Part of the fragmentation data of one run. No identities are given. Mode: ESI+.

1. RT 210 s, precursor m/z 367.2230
MZ | rel. int.
365.1909 | 1.00
117.0526 | 0.97
251.1235 | 0.58
264.1749 | 0.38
347.1506 | 0.38
365.1392 | 0.38
349.1559 | 0.38
226.1032 | 0.37
289.1723 | 0.35
175.0973 | 0.33
263.1278 | 0.33
265.0837 | 0.33
233.1348 | 0.33
179.0765 | 0.32
167.0716 | 0.31
86.0952 | 0.30
282.1890 | 0.30
214.0662 | 0.30

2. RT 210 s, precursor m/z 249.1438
MZ | rel. int.
249.1463 | 1.00
228.1097 | 0.12
188.0770 | 0.09
207.0750 | 0.07
176.1086 | 0.06
194.0520 | 0.06
191.0391 | 0.06
116.0368 | 0.06
208.2652 | 0.06
135.1189 | 0.06
240.1005 | 0.05
97.0981 | 0.05
119.0208 | 0.05
171.0559 | 0.05
109.0594 | 0.05
231.1013 | 0.05
100.1079 | 0.05
231.1406 | 0.05

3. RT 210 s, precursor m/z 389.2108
MZ | rel. int.
389.2130 | 1.00
331.2060 | 0.14
387.1930 | 0.11
114.0940 | 0.11
133.0847 | 0.10
155.0971 | 0.10
229.1599 | 0.09
89.0574 | 0.08
271.1524 | 0.06
273.1667 | 0.06
387.1439 | 0.06
332.2053 | 0.05
80.0536 | 0.05
102.0678 | 0.05
227.1841 | 0.05
124.0808 | 0.05
339.2200 | 0.04
181.0153 | 0.04

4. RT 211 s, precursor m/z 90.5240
MZ | rel. int.
88.0236 | 1.00
79.0157 | 0.94
88.5239 | 0.23
90.5233 | 0.22
79.5185 | 0.22
81.5169 | 0.21
88.4789 | 0.10
81.4486 | 0.07

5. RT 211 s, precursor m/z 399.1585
MZ | rel. int.
399.1610 | 1.00
397.2429 | 0.21
217.0803 | 0.13
383.2485 | 0.13
274.1199 | 0.12
288.9319 | 0.12
361.0820 | 0.11
119.0534 | 0.11
210.1248 | 0.11
313.1368 | 0.11
397.1952 | 0.10
124.0783 | 0.10
316.1366 | 0.10
265.1396 | 0.10
190.0940 | 0.10
218.0452 | 0.10
391.2695 | 0.09
221.1224 | 0.09

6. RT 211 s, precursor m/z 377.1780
MZ | rel. int.
213.1126 | 1.00
359.1724 | 0.85
231.1200 | 0.72
203.0909 | 0.34
360.1720 | 0.29
308.2327 | 0.27
249.1441 | 0.26
242.1736 | 0.24
214.1162 | 0.22
180.0745 | 0.22
329.0990 | 0.22
369.2128 | 0.22
129.0555 | 0.21
157.0898 | 0.21
348.1450 | 0.20
226.1121 | 0.20
112.0471 | 0.19
146.1051 | 0.19

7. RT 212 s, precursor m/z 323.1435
MZ | rel. int.
323.1469 | 1.00
139.1157 | 0.08
123.0768 | 0.07
173.0949 | 0.07
207.1008 | 0.07
301.1286 | 0.07
207.1237 | 0.07
299.0820 | 0.07
151.0931 | 0.07
151.1151 | 0.07
171.0064 | 0.07
212.0999 | 0.07
321.1686 | 0.07
179.1324 | 0.07
239.0993 | 0.07
283.1258 | 0.07
183.1126 | 0.06
289.7919 | 0.06

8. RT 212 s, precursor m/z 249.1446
MZ | rel. int.
249.1460 | 1.00
191.0391 | 0.20
228.1307 | 0.20
247.1426 | 0.19
144.0698 | 0.19
205.0494 | 0.17
99.0394 | 0.16
95.0459 | 0.16
209.1204 | 0.16
209.0763 | 0.16
232.1305 | 0.16
242.1526 | 0.15
179.0659 | 0.15
184.0943 | 0.14
194.0548 | 0.14
215.1367 | 0.14
83.0515 | 0.14
137.9584 | 0.14

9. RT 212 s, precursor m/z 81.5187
MZ | rel. int.
79.0169 | 1.00
79.0577 | 0.75
76.3282 | 0.20

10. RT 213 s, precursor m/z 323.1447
MZ | rel. int.
323.1460 | 1.00
321.1673 | 0.09
225.0388 | 0.09
307.1676 | 0.08
301.0903 | 0.08
306.1736 | 0.08
250.1646 | 0.07
299.1285 | 0.07
127.0779 | 0.06
209.0827 | 0.06
149.0984 | 0.06
247.2550 | 0.06
275.1883 | 0.06
171.1026 | 0.06
287.1111 | 0.06
173.1052 | 0.06
263.1598 | 0.06
307.2016 | 0.06

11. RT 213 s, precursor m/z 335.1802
MZ | rel. int.
130.0803 | 1.00
85.0695 | 0.93
185.1027 | 0.84
219.0778 | 0.83
270.7263 | 0.79
191.1132 | 0.78
313.0989 | 0.78
218.1244 | 0.76
181.0527 | 0.75
116.1011 | 0.74
202.1017 | 0.74
282.1686 | 0.74
235.1212 | 0.72
292.1069 | 0.72
333.1617 | 0.72
319.1763 | 0.70
99.8710 | 0.69
299.8242 | 0.69

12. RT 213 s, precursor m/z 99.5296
MZ | rel. int.
88.0208 | 1.00

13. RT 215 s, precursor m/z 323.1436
MZ | rel. int.
323.1444 | 1.00
321.1682 | 0.41
289.1786 | 0.38
293.2030 | 0.33
251.1633 | 0.32
306.1776 | 0.31
228.1094 | 0.30
128.1074 | 0.28
219.1004 | 0.28
143.1037 | 0.27
171.1129 | 0.26
177.1426 | 0.26
190.0772 | 0.26
307.1884 | 0.26
119.0844 | 0.26
236.1201 | 0.24
165.0495 | 0.24
309.1449 | 0.24

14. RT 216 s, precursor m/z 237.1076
MZ | rel. int.
237.1094 | 1.00
195.0990 | 0.17
219.1051 | 0.16
213.1619 | 0.10
215.0957 | 0.10
225.1075 | 0.10
129.1142 | 0.09
216.1010 | 0.09
121.0639 | 0.09
137.1111 | 0.09
175.1168 | 0.08
173.1288 | 0.08
123.0781 | 0.08
126.0412 | 0.08
99.0770 | 0.07
195.0683 | 0.07
213.1131 | 0.07
177.0103 | 0.07

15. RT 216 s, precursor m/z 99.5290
MZ | rel. int.
88.0215 | 1.00
89.0020 | 0.88
88.0021 | 0.81
79.0187 | 0.68
97.0235 | 0.36
98.0160 | 0.09

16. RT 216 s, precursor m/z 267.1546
MZ | rel. int.
267.1545 | 1.00
179.1057 | 0.22
225.1076 | 0.17
191.1435 | 0.16
222.1106 | 0.16
174.1174 | 0.14
203.1293 | 0.14
155.0995 | 0.14
234.0696 | 0.14
248.1196 | 0.13
107.0875 | 0.13
223.0638 | 0.13
216.0980 | 0.13
95.0807 | 0.12
236.0988 | 0.12
133.1021 | 0.12
109.1012 | 0.11
157.0912 | 0.11

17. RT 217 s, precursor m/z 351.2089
MZ | rel. int.
351.2140 | 1.00
349.1993 | 0.47
229.0694 | 0.18
219.1132 | 0.15
253.0817 | 0.15
334.1345 | 0.13
196.0839 | 0.13
311.1464 | 0.13
193.0275 | 0.13
227.0677 | 0.13
273.0827 | 0.12
125.0555 | 0.12
317.1786 | 0.12
289.1788 | 0.12
335.1898 | 0.12
288.0934 | 0.12
247.1205 | 0.11
264.1261 | 0.11

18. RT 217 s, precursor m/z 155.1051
MZ | rel. int.
155.1069 | 1.00
109.1000 | 0.24
95.0839 | 0.23
137.0954 | 0.19
93.0692 | 0.08
85.0270 | 0.08
99.0785 | 0.06
119.0842 | 0.05
113.0576 | 0.05
96.0866 | 0.04
138.0980 | 0.04
101.0569 | 0.03
110.1037 | 0.03
143.0777 | 0.03
152.0682 | 0.03
135.0356 | 0.03
116.0454 | 0.02
94.0762 | 0.02

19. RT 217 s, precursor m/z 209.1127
MZ | rel. int.
209.1149 | 1.00
191.1429 | 0.18
149.1353 | 0.15
137.0907 | 0.13
109.1016 | 0.13
125.9856 | 0.13
193.1578 | 0.13
133.0983 | 0.12
135.1182 | 0.11
175.1485 | 0.10
105.0318 | 0.09
109.0602 | 0.08
151.1115 | 0.08
122.1064 | 0.08
165.0650 | 0.08
181.0902 | 0.08
121.1012 | 0.07
138.1013 | 0.07

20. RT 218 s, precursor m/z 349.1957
MZ | rel. int.
349.1984 | 1.00
347.1845 | 0.27
177.0836 | 0.14
347.2566 | 0.11
278.2243 | 0.11
347.1584 | 0.11
232.1037 | 0.10
211.1357 | 0.09
269.0851 | 0.09
322.6642 | 0.09
137.0994 | 0.09
249.1074 | 0.09
309.1662 | 0.09
104.0712 | 0.09
293.2271 | 0.09
315.2180 | 0.09
254.1182 | 0.08
275.1290 | 0.08

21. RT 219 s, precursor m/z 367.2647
MZ | rel. int.
365.1968 | 1.00
249.1160 | 0.45
117.0913 | 0.40
349.2003 | 0.30
367.2685 | 0.29
195.0977 | 0.26
216.1127 | 0.25
202.0565 | 0.25
193.0967 | 0.24
335.1087 | 0.24
358.1380 | 0.23
122.0536 | 0.22
345.2100 | 0.22
187.0984 | 0.22
358.6731 | 0.22
171.1157 | 0.22
201.0535 | 0.22
87.0433 | 0.21

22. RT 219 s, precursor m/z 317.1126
MZ | rel. int.
317.1146 | 1.00
185.0388 | 0.58
107.0485 | 0.58
291.0370 | 0.44
315.1811 | 0.33
189.1277 | 0.30
98.9780 | 0.26
158.9941 | 0.26
183.9970 | 0.21
222.1048 | 0.21
260.0919 | 0.20
152.9801 | 0.18
253.1483 | 0.18
171.1339 | 0.17
189.0088 | 0.17
113.0167 | 0.17
188.0824 | 0.17
195.0958 | 0.17

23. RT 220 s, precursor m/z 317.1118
MZ | rel. int.
317.1138 | 1.00
107.0457 | 0.51
185.0375 | 0.36
85.0273 | 0.25
133.0513 | 0.22
149.0616 | 0.22
134.0290 | 0.21
158.9971 | 0.19
230.0796 | 0.18
114.9971 | 0.18
117.0724 | 0.18
176.0293 | 0.18
191.0774 | 0.17
266.0605 | 0.17
108.0515 | 0.17
203.1112 | 0.17
234.0695 | 0.17
286.0768 | 0.17

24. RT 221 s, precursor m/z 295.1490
MZ | rel. int.
295.1514 | 1.00
225.0836 | 0.41
254.9754 | 0.33
193.1187 | 0.30
148.1400 | 0.29
253.1292 | 0.29
219.0984 | 0.29
244.1261 | 0.27
207.1087 | 0.27
256.1208 | 0.27
133.1021 | 0.26
135.1165 | 0.26
87.0414 | 0.25
163.1096 | 0.25
273.1386 | 0.25
128.0737 | 0.25
251.1761 | 0.25
121.0376 | 0.24

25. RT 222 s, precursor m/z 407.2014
MZ | rel. int.
407.2008 | 1.00
251.1247 | 0.68
129.1006 | 0.32
405.1902 | 0.25
405.2346 | 0.20
405.6662 | 0.16
205.1034 | 0.16
223.1589 | 0.16
167.0706 | 0.16
287.9043 | 0.15
363.6618 | 0.15
403.9923 | 0.15
227.0347 | 0.14
389.1966 | 0.14
335.1267 | 0.14
394.6938 | 0.14
169.0605 | 0.14
392.1831 | 0.14

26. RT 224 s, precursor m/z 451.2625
MZ | rel. int.
451.2668 | 1.00
449.2487 | 0.36
433.2169 | 0.20
449.2076 | 0.20
166.0845 | 0.19
317.7641 | 0.17
190.1325 | 0.17
440.3002 | 0.16
334.1114 | 0.15
107.0465 | 0.15
211.0884 | 0.15
233.0449 | 0.15
365.1743 | 0.15
215.1252 | 0.15
265.1449 | 0.15
321.0899 | 0.15
225.1198 | 0.14
431.2474 | 0.14

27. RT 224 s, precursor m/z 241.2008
MZ | rel. int.
241.2033 | 1.00
123.1170 | 0.07
140.1440 | 0.06
124.1160 | 0.05
86.0952 | 0.04
171.1393 | 0.03
210.0528 | 0.03
194.1409 | 0.03
189.1020 | 0.03
84.0795 | 0.03
238.0726 | 0.03
81.0727 | 0.03
158.0507 | 0.03
135.0866 | 0.03
179.1405 | 0.03
139.1110 | 0.03
186.0519 | 0.03
91.0586 | 0.03

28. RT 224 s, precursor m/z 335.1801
MZ | rel. int.
335.1828 | 1.00
114.0894 | 0.12
317.1258 | 0.11
285.1791 | 0.11
327.1380 | 0.10
168.0395 | 0.10
175.1144 | 0.09
244.1078 | 0.09
295.1117 | 0.09
109.0678 | 0.09
125.0935 | 0.09
162.0288 | 0.09
192.0915 | 0.09
217.1470 | 0.09
302.8926 | 0.09
319.1990 | 0.09
247.0864 | 0.08
274.0871 | 0.08

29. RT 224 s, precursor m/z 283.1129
MZ | rel. int.
283.1166 | 1.00
211.0877 | 0.16
223.0950 | 0.15
262.1377 | 0.14
156.9816 | 0.14
225.1078 | 0.13
266.1551 | 0.12
107.0490 | 0.12
227.0859 | 0.12
250.1118 | 0.12
153.1206 | 0.11
108.0496 | 0.11
179.0446 | 0.11
248.1313 | 0.11
274.1167 | 0.11
231.1286 | 0.11
281.1346 | 0.10
173.1264 | 0.10

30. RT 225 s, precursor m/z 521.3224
MZ | rel. int.
521.3270 | 1.00
254.1449 | 0.21
89.0594 | 0.19
137.0600 | 0.17
177.1103 | 0.16
155.0987 | 0.16
114.0914 | 0.14
191.1410 | 0.13
519.2858 | 0.13
133.0860 | 0.12
199.1261 | 0.12
305.1568 | 0.11
275.1557 | 0.10
285.0346 | 0.10
441.2947 | 0.10
498.5141 | 0.10
207.0636 | 0.09
512.1188 | 0.09

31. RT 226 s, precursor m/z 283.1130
MZ | rel. int.
107.0494 | 1.00
283.1166 | 0.52
201.1072 | 0.26
189.1293 | 0.24
211.0912 | 0.21
263.1504 | 0.18
271.1230 | 0.18
209.0703 | 0.18
215.1455 | 0.18
207.1381 | 0.18
229.0395 | 0.18
200.0390 | 0.17
227.1099 | 0.17
281.1765 | 0.17
263.1246 | 0.17
247.1302 | 0.16
252.1172 | 0.16
264.1296 | 0.16

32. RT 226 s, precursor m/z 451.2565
MZ | rel. int.
449.2528 | 1.00
409.1176 | 0.32
431.2307 | 0.25
335.1833 | 0.21
434.7426 | 0.20
297.0877 | 0.20
391.2121 | 0.20
225.1115 | 0.18
401.1296 | 0.18
445.3300 | 0.18
168.1040 | 0.17
341.7798 | 0.17
133.0743 | 0.17
366.2133 | 0.17
408.2909 | 0.17
433.7307 | 0.16
449.1426 | 0.16
306.1433 | 0.16

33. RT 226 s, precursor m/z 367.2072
MZ | rel. int.
367.2067 | 1.00
365.1954 | 0.46
300.0624 | 0.30
262.2182 | 0.28
310.1996 | 0.28
347.1617 | 0.28
304.1894 | 0.27
348.1021 | 0.25
185.1408 | 0.25
232.1676 | 0.25
189.1212 | 0.25
213.1272 | 0.25
304.0645 | 0.24
359.1408 | 0.24
365.1517 | 0.24
166.1383 | 0.24
277.0704 | 0.24
358.1044 | 0.24

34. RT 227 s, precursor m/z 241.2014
MZ | rel. int.
241.2020 | 1.00
123.1146 | 0.17
140.1444 | 0.06
229.1058 | 0.06
208.0844 | 0.05
221.1864 | 0.05
134.0476 | 0.05
213.0430 | 0.05
99.1147 | 0.05
212.0970 | 0.05
189.1184 | 0.05
185.1159 | 0.04
87.0767 | 0.04
128.9877 | 0.04
223.1621 | 0.04
101.0580 | 0.04
205.1236 | 0.04
219.1016 | 0.04

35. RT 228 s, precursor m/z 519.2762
MZ | rel. int.
519.2755 | 1.00
295.1800 | 0.12
209.1480 | 0.11
333.1938 | 0.09
517.2736 | 0.08
83.0497 | 0.08
409.8582 | 0.08
249.1272 | 0.08
432.1281 | 0.08
304.6686 | 0.07
498.5158 | 0.07
127.0847 | 0.07
388.1305 | 0.07
517.0850 | 0.07
155.0996 | 0.07
327.1703 | 0.07
377.9294 | 0.07
423.6941 | 0.07

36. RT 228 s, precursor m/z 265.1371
MZ | rel. int.
265.1393 | 1.00
245.1038 | 0.30
257.1062 | 0.29
205.0878 | 0.29
225.0690 | 0.29
252.1109 | 0.29
206.0910 | 0.28
125.0957 | 0.27
177.0873 | 0.26
244.1081 | 0.26
183.1044 | 0.25
222.1969 | 0.24
157.0589 | 0.24
102.0669 | 0.23
217.0868 | 0.23
247.1051 | 0.23
262.0184 | 0.23
217.0531 | 0.22

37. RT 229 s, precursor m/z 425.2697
MZ | rel. int.
117.0526 | 1.00
423.2482 | 0.49
423.1963 | 0.39
425.2691 | 0.32
175.0998 | 0.27
407.2076 | 0.26
323.2155 | 0.22
350.1647 | 0.21
233.1447 | 0.20
389.2451 | 0.20
397.1299 | 0.20
195.0921 | 0.19
95.0845 | 0.18
227.1340 | 0.18
266.1714 | 0.17
404.1490 | 0.17
146.1029 | 0.17
344.2645 | 0.17

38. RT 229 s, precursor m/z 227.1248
MZ | rel. int.
145.0247 | 1.00
83.0896 | 0.95
109.1037 | 0.89
208.1305 | 0.89
211.0621 | 0.85
206.0683 | 0.84
121.1014 | 0.80
215.0815 | 0.79
185.1031 | 0.77
205.0639 | 0.77
167.1327 | 0.73
188.1263 | 0.73
209.1164 | 0.72
86.0934 | 0.69
95.0848 | 0.69
111.0849 | 0.69
167.1095 | 0.69
97.0668 | 0.68

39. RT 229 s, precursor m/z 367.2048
MZ | rel. int.
195.0983 | 1.00
367.2025 | 0.32
365.1405 | 0.29
365.1947 | 0.25
304.0751 | 0.15
299.1153 | 0.13
365.2365 | 0.13
349.1599 | 0.12
355.1317 | 0.10
220.0898 | 0.09
226.1782 | 0.09
348.1064 | 0.09
95.0830 | 0.09
282.1190 | 0.09
318.1120 | 0.09
331.1859 | 0.09
163.1073 | 0.09
140.1058 | 0.09

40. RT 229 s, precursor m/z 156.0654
MZ | rel. int.
95.0853 | 1.00
109.0986 | 0.57
137.0956 | 0.38
99.0803 | 0.33
96.0849 | 0.27
119.0861 | 0.25
156.0629 | 0.24
98.0004 | 0.24
91.0529 | 0.21
101.0623 | 0.21
127.9809 | 0.21
145.0463 | 0.20
110.1033 | 0.19
137.1276 | 0.19
127.1050 | 0.18
142.0205 | 0.18
93.0669 | 0.16
138.9984 | 0.16

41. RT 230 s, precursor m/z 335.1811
MZ | rel. int.
335.1830 | 1.00
333.1646 | 0.07
325.3264 | 0.06
317.1798 | 0.06
217.1265 | 0.06
186.0628 | 0.05
139.0500 | 0.05
195.1405 | 0.05
271.0741 | 0.05
325.0644 | 0.05
184.1700 | 0.05
251.0819 | 0.05
271.1330 | 0.05
165.1087 | 0.05
265.1658 | 0.05
154.0827 | 0.05
248.8321 | 0.05
203.0992 | 0.05

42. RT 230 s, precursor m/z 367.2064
MZ | rel. int.
367.2103 | 1.00
365.1895 | 0.84
365.1395 | 0.65
365.2224 | 0.53
195.1004 | 0.47
177.1271 | 0.44
297.1277 | 0.40
349.2108 | 0.40
175.0741 | 0.37
348.0923 | 0.37
321.1089 | 0.36
189.0693 | 0.36
217.1236 | 0.36
342.1297 | 0.35
275.2152 | 0.34
351.1799 | 0.34
103.0627 | 0.34
121.1026 | 0.34

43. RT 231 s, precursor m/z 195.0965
MZ | rel. int.
195.0955 | 1.00
185.0830 | 0.21
176.0849 | 0.20
133.1068 | 0.18
155.0686 | 0.15
138.0590 | 0.15
181.0528 | 0.15
117.0854 | 0.14
192.0611 | 0.14
184.0727 | 0.14
136.1156 | 0.13
101.0280 | 0.13
166.1254 | 0.12
141.9800 | 0.12
91.0566 | 0.12
186.9896 | 0.11
117.9593 | 0.10
166.9833 | 0.10

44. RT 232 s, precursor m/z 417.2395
MZ | rel. int.
417.2421 | 1.00
181.0511 | 0.26
365.1209 | 0.23
331.2146 | 0.22
291.0699 | 0.20
393.3115 | 0.19
282.1722 | 0.18
191.0677 | 0.18
213.1109 | 0.17
307.1435 | 0.16
139.0734 | 0.16
294.1747 | 0.16
400.2292 | 0.16
95.0478 | 0.16
151.0809 | 0.16
264.1101 | 0.15
286.1006 | 0.15
149.1010 | 0.15

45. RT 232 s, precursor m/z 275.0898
MZ | rel. int.
148.9855 | 1.00
275.0911 | 0.19
247.1115 | 0.17
157.0485 | 0.17
256.2040 | 0.17
243.1014 | 0.15
254.1221 | 0.15
256.0575 | 0.14
224.0878 | 0.14
227.0260 | 0.14
150.1382 | 0.14
93.0656 | 0.13
109.0636 | 0.13
137.1276 | 0.13
165.0652 | 0.12
165.0934 | 0.12
273.0733 | 0.12
161.1358 | 0.12

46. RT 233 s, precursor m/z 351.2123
MZ | rel. int.
351.2139 | 1.00
349.1933 | 0.40
327.0754 | 0.32
309.0639 | 0.22
330.8744 | 0.20
312.0744 | 0.20
333.2079 | 0.19
328.9188 | 0.18
267.1648 | 0.18
113.0541 | 0.17
191.1713 | 0.17
201.0836 | 0.17
222.1406 | 0.17
123.0364 | 0.16
211.1359 | 0.16
316.0600 | 0.16
279.1549 | 0.16
296.1281 | 0.16

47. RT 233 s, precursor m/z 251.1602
MZ | rel. int.
251.1610 | 1.00
127.1085 | 0.20
111.0891 | 0.14
209.1222 | 0.12
97.0629 | 0.11
171.1159 | 0.11
177.0503 | 0.11
137.1253 | 0.10
204.1017 | 0.10
99.0455 | 0.10
229.0547 | 0.10
233.0747 | 0.10
121.1035 | 0.09
138.0918 | 0.09
146.1028 | 0.09
248.0917 | 0.09
187.1149 | 0.09
233.1535 | 0.09

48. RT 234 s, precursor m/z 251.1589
MZ | rel. int.
251.1604 | 1.00
127.1077 | 0.08
242.1125 | 0.07
201.0029 | 0.06
175.1434 | 0.06
169.1300 | 0.06
99.0454 | 0.06
136.1180 | 0.05
187.1530 | 0.05
93.0733 | 0.05
152.0586 | 0.05
181.0101 | 0.05
211.1301 | 0.05
123.0761 | 0.05
152.1052 | 0.05
203.0765 | 0.05
233.1573 | 0.05
143.9911 | 0.05

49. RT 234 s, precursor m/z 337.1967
MZ | rel. int.
337.1993 | 1.00
335.2120 | 0.19
335.1852 | 0.14
335.1438 | 0.12
120.0798 | 0.12
125.0913 | 0.10
277.1765 | 0.10
297.0759 | 0.09
175.0697 | 0.08
93.0656 | 0.08
274.0970 | 0.07
294.1370 | 0.07
290.1687 | 0.07
304.2173 | 0.07
150.0942 | 0.06
153.1059 | 0.06
204.0647 | 0.06
213.0576 | 0.06

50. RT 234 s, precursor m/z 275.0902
MZ | rel. int.
148.9893 | 1.00
182.9916 | 0.24
212.2073 | 0.23
255.1125 | 0.23
213.1215 | 0.23
239.1856 | 0.23
76.0381 | 0.22
135.0843 | 0.22
236.0502 | 0.22
89.0622 | 0.22
189.0993 | 0.22
193.0084 | 0.21
235.1277 | 0.21
265.1034 | 0.21
241.1534 | 0.21
157.0540 | 0.20
202.0935 | 0.20
117.0747 | 0.19

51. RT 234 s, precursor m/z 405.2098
MZ | rel. int.
213.1119 | 1.00
403.1918 | 0.61
217.1121 | 0.58
123.0773 | 0.56
231.1221 | 0.56
217.1487 | 0.48
243.1262 | 0.48
245.1400 | 0.44
227.1235 | 0.41
162.0617 | 0.41
387.2010 | 0.40
232.1265 | 0.39
288.1073 | 0.39
158.0858 | 0.38
246.1488 | 0.38
249.1247 | 0.37
369.2028 | 0.37
259.0855 | 0.36

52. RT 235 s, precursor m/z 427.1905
MZ | rel. int.
427.1962 | 1.00
425.2113 | 0.35
425.2476 | 0.27
209.0793 | 0.12
370.2157 | 0.11
123.0430 | 0.09
149.0913 | 0.09
223.0522 | 0.09
367.0937 | 0.09
239.1579 | 0.09
301.1080 | 0.09
345.1327 | 0.09
367.1204 | 0.09
379.1073 | 0.09
310.1016 | 0.09
109.0990 | 0.09
124.0776 | 0.09
125.0913 | 0.09

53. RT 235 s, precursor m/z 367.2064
MZ | rel. int.
367.2117 | 1.00
365.2000 | 0.23
365.2331 | 0.15
213.0896 | 0.12
173.1212 | 0.11
129.0827 | 0.11
200.9436 | 0.11
288.1479 | 0.10
121.1057 | 0.10
223.1295 | 0.10
107.0898 | 0.10
111.0765 | 0.09
165.0473 | 0.09
255.1983 | 0.09
287.0644 | 0.09
306.1992 | 0.09
310.1507 | 0.09
325.1181 | 0.09

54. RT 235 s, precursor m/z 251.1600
MZ | rel. int.
251.1636 | 1.00
113.0621 | 0.11
133.0964 | 0.09
175.1486 | 0.08
151.1072 | 0.07
199.0774 | 0.07
93.0694 | 0.07
189.1622 | 0.07
178.0872 | 0.06
131.0825 | 0.06
163.1174 | 0.06
141.0945 | 0.06
125.0912 | 0.06
231.0893 | 0.06
233.1499 | 0.06
197.1319 | 0.06
220.1280 | 0.06
174.1281 | 0.05

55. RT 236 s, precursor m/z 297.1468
MZ | rel. int.
297.1455 | 1.00
295.1510 | 0.50
251.1205 | 0.44
99.0791 | 0.42
257.2418 | 0.40
211.0735 | 0.32
237.0919 | 0.32
219.0820 | 0.31
257.0520 | 0.31
288.1309 | 0.30
199.0771 | 0.29
241.0804 | 0.26
210.0746 | 0.26
137.0949 | 0.26
99.0394 | 0.25
277.1466 | 0.25
250.1019 | 0.24
238.2292 | 0.24

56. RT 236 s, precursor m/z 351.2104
MZ | rel. int.
351.2137 | 1.00
349.2014 | 0.39
211.0983 | 0.13
221.0858 | 0.11
245.0789 | 0.10
165.0652 | 0.10
251.1259 | 0.09
205.1578 | 0.09
289.1791 | 0.09
345.0439 | 0.09
99.0811 | 0.09
236.1541 | 0.09
335.1922 | 0.09
345.1548 | 0.09
296.0903 | 0.08
348.2157 | 0.08
253.1042 | 0.08
320.1063 | 0.08

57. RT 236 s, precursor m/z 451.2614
MZ | rel. int.
451.2621 | 1.00
449.2490 | 0.55
431.2364 | 0.28
251.1615 | 0.25
213.1109 | 0.21
317.1364 | 0.18
433.2442 | 0.17
179.1085 | 0.17
393.2243 | 0.16
245.1443 | 0.14
374.1935 | 0.13
363.2334 | 0.13
251.1180 | 0.13
398.9443 | 0.13
283.1527 | 0.13
449.4354 | 0.13
95.0822 | 0.13
150.0674 | 0.13

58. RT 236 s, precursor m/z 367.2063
MZ | rel. int.
367.2054 | 1.00
365.1849 | 0.41
349.1971 | 0.23
266.0966 | 0.21
277.0986 | 0.21
320.0885 | 0.21
327.0156 | 0.20
169.0808 | 0.20
293.0570 | 0.20
163.1276 | 0.19
179.1085 | 0.19
278.1614 | 0.19
365.2387 | 0.19
359.1958 | 0.19
221.1746 | 0.18
277.8296 | 0.18
290.0936 | 0.17
97.1040 | 0.17

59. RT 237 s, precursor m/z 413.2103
MZ | rel. int.
413.2110 | 1.00
245.1225 | 0.12
411.2210 | 0.12
207.0959 | 0.12
167.1017 | 0.11
135.1167 | 0.10
313.1300 | 0.10
141.0780 | 0.09
218.0394 | 0.09
338.1251 | 0.09
277.0804 | 0.08
263.1085 | 0.08
277.1500 | 0.08
187.0958 | 0.08
229.0095 | 0.08
231.1177 | 0.08
287.1635 | 0.08
166.0588 | 0.08

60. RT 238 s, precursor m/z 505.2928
MZ | rel. int.
505.2925 | 1.00
372.6936 | 0.41
233.0752 | 0.39
487.2672 | 0.32
265.1398 | 0.31
213.1476 | 0.29
171.1080 | 0.28
503.2959 | 0.28
360.2015 | 0.27
180.1034 | 0.27
304.6895 | 0.26
350.6600 | 0.26
448.7385 | 0.26
503.7491 | 0.26
123.0805 | 0.25
274.1826 | 0.25
366.1067 | 0.24
93.0713 | 0.24

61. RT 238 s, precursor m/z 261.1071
MZ | rel. int.
261.1089 | 1.00
227.1067 | 0.07
215.2008 | 0.07
195.0874 | 0.06
226.0731 | 0.06
251.0987 | 0.06
125.1001 | 0.06
185.0784 | 0.06
143.1586 | 0.06
182.1147 | 0.05
219.1279 | 0.05
147.1099 | 0.05
213.1241 | 0.05
183.0829 | 0.05
107.0855 | 0.05
185.1298 | 0.05
156.9915 | 0.04
259.0755 | 0.04

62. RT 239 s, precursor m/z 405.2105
MZ | rel. int.
227.1278 | 1.00
387.2035 | 0.72
199.0987 | 0.50
228.1291 | 0.46
389.2249 | 0.44
307.1631 | 0.38
179.0711 | 0.34
403.2190 | 0.34
125.0622 | 0.34
269.1438 | 0.33
143.0740 | 0.33
174.0439 | 0.33
151.0743 | 0.32
388.1924 | 0.32
396.1938 | 0.32
244.1220 | 0.32
403.1961 | 0.32
403.2108 | 0.32

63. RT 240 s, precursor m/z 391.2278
MZ | rel. int.
373.2194 | 1.00
371.1698 | 0.69
389.1972 | 0.52
245.1404 | 0.48
227.1263 | 0.45
217.1453 | 0.45
157.0904 | 0.41
213.1092 | 0.34
273.8269 | 0.33
253.1390 | 0.33
171.0988 | 0.32
109.0595 | 0.29
354.2578 | 0.29
359.1259 | 0.28
173.0819 | 0.27
199.1421 | 0.27
271.1788 | 0.27
169.1274 | 0.26

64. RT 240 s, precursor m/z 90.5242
MZ | rel. int.
88.0201 | 1.00
87.9985 | 0.35
79.0164 | 0.31
78.9357 | 0.29
78.9941 | 0.28

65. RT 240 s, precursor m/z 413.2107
MZ | rel. int.
413.2126 | 1.00
411.1991 | 0.19
393.1830 | 0.18
397.1298 | 0.15
351.2231 | 0.14
172.0857 | 0.14
107.0836 | 0.13
191.0997 | 0.13
405.7509 | 0.13
147.1149 | 0.13
220.0336 | 0.13
384.1103 | 0.13
158.1058 | 0.12
185.1084 | 0.12
211.1156 | 0.12
139.0805 | 0.12
143.1085 | 0.12
175.0433 | 0.12

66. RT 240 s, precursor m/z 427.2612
MZ | rel. int.
427.2673 | 1.00
425.2130 | 0.31
392.1797 | 0.14
425.3086 | 0.12
218.0953 | 0.11
254.1375 | 0.11
175.1418 | 0.11
391.2855 | 0.11
283.1628 | 0.11
117.0949 | 0.10
425.2500 | 0.10
228.0317 | 0.10
165.1547 | 0.10
207.1037 | 0.10
231.0712 | 0.10
155.1121 | 0.09
262.0958 | 0.09
184.0700 | 0.09

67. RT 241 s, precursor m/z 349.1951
MZ | rel. int.
349.1987 | 1.00
317.2004 | 0.08
112.0478 | 0.08
231.1288 | 0.08
124.0008 | 0.07
117.0705 | 0.07
321.1105 | 0.07
291.1252 | 0.07
311.6668 | 0.07
322.0966 | 0.07
173.1291 | 0.06
282.1926 | 0.06
139.0712 | 0.06
209.1108 | 0.06
174.1178 | 0.06
175.0786 | 0.06
216.9770 | 0.06
347.1853 | 0.06

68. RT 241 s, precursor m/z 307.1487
MZ | rel. int.
259.0888 | 1.00
272.0449 | 1.00
165.1190 | 0.99
258.1287 | 0.99
233.1635 | 0.93
305.1460 | 0.93
127.1050 | 0.91
97.0668 | 0.90
232.0889 | 0.90
244.1079 | 0.90
151.0786 | 0.87
113.0549 | 0.83
193.0831 | 0.81
174.0600 | 0.80
183.0967 | 0.80
305.1586 | 0.78
246.1833 | 0.77
271.1598 | 0.75

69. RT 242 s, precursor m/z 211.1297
MZ | rel. int.
211.1276 | 1.00
193.1554 | 0.79
175.1514 | 0.77
195.1267 | 0.54
149.0574 | 0.50
155.1419 | 0.49
201.0989 | 0.48
150.0651 | 0.46
191.0861 | 0.44
125.9823 | 0.39
187.0932 | 0.38
169.0137 | 0.37
135.1144 | 0.36
193.1228 | 0.35
202.0908 | 0.34
208.0760 | 0.32
197.0469 | 0.30
209.0503 | 0.28

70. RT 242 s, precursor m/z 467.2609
MZ | rel. int.
465.2491 | 1.00
251.1243 | 0.83
331.1751 | 0.65
272.0613 | 0.55
252.1283 | 0.47
308.6805 | 0.44
286.9803 | 0.44
175.0803 | 0.43
226.1872 | 0.41
139.0475 | 0.39
205.1144 | 0.39
129.0986 | 0.38
285.0516 | 0.38
195.0656 | 0.38
325.0896 | 0.38
367.2350 | 0.38
121.0379 | 0.37
285.1390 | 0.37

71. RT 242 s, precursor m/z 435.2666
MZ | rel. int.
435.2716 | 1.00
433.2503 | 0.16
418.2685 | 0.11
416.2292 | 0.09
303.2809 | 0.09
326.1526 | 0.09
182.1231 | 0.08
187.0971 | 0.08
320.1671 | 0.08
247.1008 | 0.08
218.1513 | 0.08
165.0883 | 0.07
404.1411 | 0.07
419.2599 | 0.07
177.0848 | 0.07
209.0774 | 0.07
249.1619 | 0.07
295.1534 | 0.07

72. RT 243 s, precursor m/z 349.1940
MZ | rel. int.
349.1960 | 1.00
153.1302 | 0.10
267.1542 | 0.10
120.0892 | 0.08
323.6981 | 0.08
332.1784 | 0.07
133.1013 | 0.07
305.1721 | 0.07
228.1275 | 0.07
251.1266 | 0.07
294.2059 | 0.07
231.1313 | 0.07
247.1267 | 0.07
166.1278 | 0.06
273.0826 | 0.06
339.1391 | 0.06
332.0913 | 0.06
255.1375 | 0.06

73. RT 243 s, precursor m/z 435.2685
MZ | rel. int.
435.2714 | 1.00
433.2214 | 0.24
149.0980 | 0.19
335.1824 | 0.17
261.1440 | 0.12
207.1149 | 0.11
306.1186 | 0.10
291.6784 | 0.10
433.7674 | 0.10
114.0940 | 0.09
420.2552 | 0.09
124.0826 | 0.09
215.1277 | 0.09
397.2601 | 0.09
411.1925 | 0.09
351.1442 | 0.08
351.1964 | 0.08
419.3055 | 0.08

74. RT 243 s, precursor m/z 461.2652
MZ | rel. int.
261.1091 | 1.00
389.2503 | 0.70
459.1712 | 0.45
276.7952 | 0.42
459.2625 | 0.39
293.2202 | 0.39
390.2581 | 0.39
450.2653 | 0.39
241.1017 | 0.38
346.2274 | 0.38
83.0532 | 0.37
167.1040 | 0.37
237.1305 | 0.36
332.1349 | 0.36
337.0933 | 0.36
438.2223 | 0.35
231.0527 | 0.34
238.1276 | 0.34

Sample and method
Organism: Homo sapiens
Acquired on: maXis
Method: maXis Impact, ESI positive
Material: hand skin swab
Time: 4 months after first collection (Time2)
Extract: ethanol-water (1:1)
Data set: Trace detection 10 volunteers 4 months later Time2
